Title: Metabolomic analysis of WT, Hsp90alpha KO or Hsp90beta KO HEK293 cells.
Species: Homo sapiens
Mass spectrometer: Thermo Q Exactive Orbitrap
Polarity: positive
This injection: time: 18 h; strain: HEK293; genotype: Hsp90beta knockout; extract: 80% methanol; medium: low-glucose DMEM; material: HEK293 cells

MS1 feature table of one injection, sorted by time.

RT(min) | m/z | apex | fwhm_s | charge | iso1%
9.64 | 177.074 | 1.5e5 | 17 | - | -
9.64 | 80.028 | 1.3e5 | 11 | - | -
9.64 | 850.440 | 1.2e5 | 6 | - | -
9.64 | 787.924 | 1.1e5 | 10 | - | -
9.64 | 259.107 | 8.8e4 | 13 | - | -
9.64 | 77.663 | 6.2e4 | 6 | - | -
9.64 | 406.178 | 6.1e4 | 11 | - | -
9.66 | 473.191 | 1.9e5 | 12 | - | -
9.66 | 863.947 | 1.5e5 | 10 | 2 | 149
9.66 | 984.026 | 1.2e5 | 7 | - | -
9.66 | 406.223 | 1.2e5 | 7 | - | -
9.66 | 80.778 | 1.0e5 | 13 | - | -
9.66 | 105.929 | 5.6e4 | 5 | - | -
9.66 | 115.050 | 5.5e4 | 19 | - | -
9.66 | 825.372 | 5.3e4 | 11 | - | -
9.66 | 104.059 | 5.2e4 | 7 | - | -
9.66 | 104.061 | 5.0e4 | 5 | - | -
9.66 | 795.895 | 4.5e4 | 10 | - | -
9.68 | 918.492 | 3.1e5 | 10 | 1 | 33
9.68 | 132.036 | 2.3e5 | 8 | - | -
9.68 | 743.869 | 1.2e5 | 14 | - | -
9.68 | 874.937 | 4.9e4 | 11 | 2 | 111
9.70 | 132.089 | 3.2e5 | 21 | - | -
9.70 | 134.077 | 2.6e5 | 25 | - | -
9.70 | 852.957 | 2.1e5 | 8 | 2 | 73
9.70 | 132.054 | 1.8e5 | 29 | - | -
9.70 | 131.084 | 1.6e5 | 14 | - | -
9.70 | 929.483 | 1.5e5 | 8 | - | -
9.70 | 918.993 | 1.5e5 | 7 | 2 | 70
9.70 | 721.888 | 1.1e5 | 8 | - | -
9.70 | 667.342 | 1.1e5 | 7 | - | -
9.70 | 733.378 | 6.1e4 | 10 | - | -
9.70 | 94.832 | 5.8e4 | 6 | - | -
9.70 | 101.941 | 4.4e4 | 7 | - | -
9.72 | 715.012 | 2.9e5 | 13 | - | -
9.72 | 732.878 | 1.5e5 | 7 | - | -
9.72 | 80.780 | 1.4e5 | 10 | - | -
9.72 | 563.231 | 1.2e5 | 8 | - | -
9.72 | 329.004 | 1.1e5 | 13 | - | -
9.72 | 196.494 | 1.1e5 | 8 | - | -
9.72 | 172.661 | 1.0e5 | 10 | - | -
9.72 | 104.284 | 6.0e4 | 14 | - | -
9.72 | 104.286 | 5.9e4 | 6 | - | -
9.72 | 929.982 | 4.6e4 | 11 | - | -
9.74 | 79.178 | 3.7e5 | 16 | - | -
9.74 | 72.055 | 2.8e5 | 18 | - | -
9.74 | 133.061 | 2.4e5 | 12 | - | -
9.74 | 798.413 | 2.1e5 | 11 | - | -
9.74 | 131.870 | 1.4e5 | 11 | - | -
9.74 | 136.089 | 1.3e5 | 99 | - | -
9.74 | 940.472 | 1.1e5 | 12 | - | -
9.74 | 94.052 | 1.0e5 | 19 | - | -
9.74 | 612.801 | 7.7e4 | 16 | - | -
9.74 | 388.491 | 5.7e4 | 11 | - | -
9.76 | 120.060 | 3.4e5 | 8 | - | -
9.76 | 87.079 | 2.7e5 | 13 | - | -
9.76 | 190.130 | 1.5e5 | 19 | - | -
9.78 | 249.155 | 2.2e5 | 17 | - | -
9.78 | 679.338 | 1.5e5 | 12 | - | -
9.78 | 522.274 | 1.4e5 | 11 | - | -
9.78 | 574.463 | 1.4e5 | 6 | - | -
9.78 | 420.150 | 1.4e5 | 6 | - | -
9.78 | 675.326 | 1.3e5 | 13 | - | -
9.80 | 714.966 | 1.8e5 | 6 | - | -
9.80 | 438.179 | 1.7e5 | 7 | - | -
9.80 | 132.285 | 1.4e5 | 17 | - | -
9.80 | 408.139 | 1.1e5 | 8 | - | -
9.80 | 303.543 | 9.1e4 | 5 | - | -
9.80 | 100.483 | 6.6e4 | 9 | - | -
9.80 | 426.167 | 6.3e4 | 5 | - | -
9.80 | 73.515 | 6.2e4 | 6 | - | -
9.80 | 259.060 | 5.9e4 | 14 | - | -
9.82 | 715.032 | 2.4e5 | 7 | - | -
9.82 | 406.217 | 1.9e5 | 7 | - | -
9.82 | 307.110 | 1.6e5 | 7 | - | -
9.82 | 130.087 | 8.6e4 | 7 | - | -
9.84 | 176.041 | 2.3e5 | 9 | - | -
9.84 | 462.179 | 1.6e5 | 5 | - | -
9.84 | 406.205 | 1.5e5 | 7 | - | -
9.84 | 128.071 | 1.3e5 | 22 | - | -
9.84 | 109.621 | 6.3e4 | 11 | - | -
9.84 | 97.076 | 6.1e4 | 23 | - | -
9.84 | 430.121 | 5.4e4 | 7 | - | -
9.85 | 156.083 | 3.9e5 | 5 | - | -
9.85 | 396.128 | 3.7e5 | 8 | - | -
9.85 | 380.151 | 2.9e5 | 7 | - | -
9.85 | 230.045 | 2.0e5 | 11 | - | -
9.85 | 309.128 | 1.7e5 | 8 | - | -
9.85 | 212.185 | 1.6e5 | 12 | - | -
9.85 | 295.098 | 1.6e5 | 7 | - | -
9.85 | 274.070 | 1.2e5 | 7 | - | -
9.85 | 331.109 | 1.2e5 | 5 | - | -
9.85 | 204.098 | 1.1e5 | 8 | - | -
9.85 | 367.065 | 9.3e4 | 7 | - | -
9.85 | 331.054 | 5.1e4 | 6 | - | -
9.85 | 299.053 | 4.8e4 | 5 | - | -
9.87 | 95.060 | 3.9e5 | 81 | - | -
9.87 | 113.215 | 2.7e5 | 9 | - | -
9.87 | 120.071 | 2.1e5 | 12 | - | -
9.87 | 318.097 | 2.0e5 | 8 | - | -
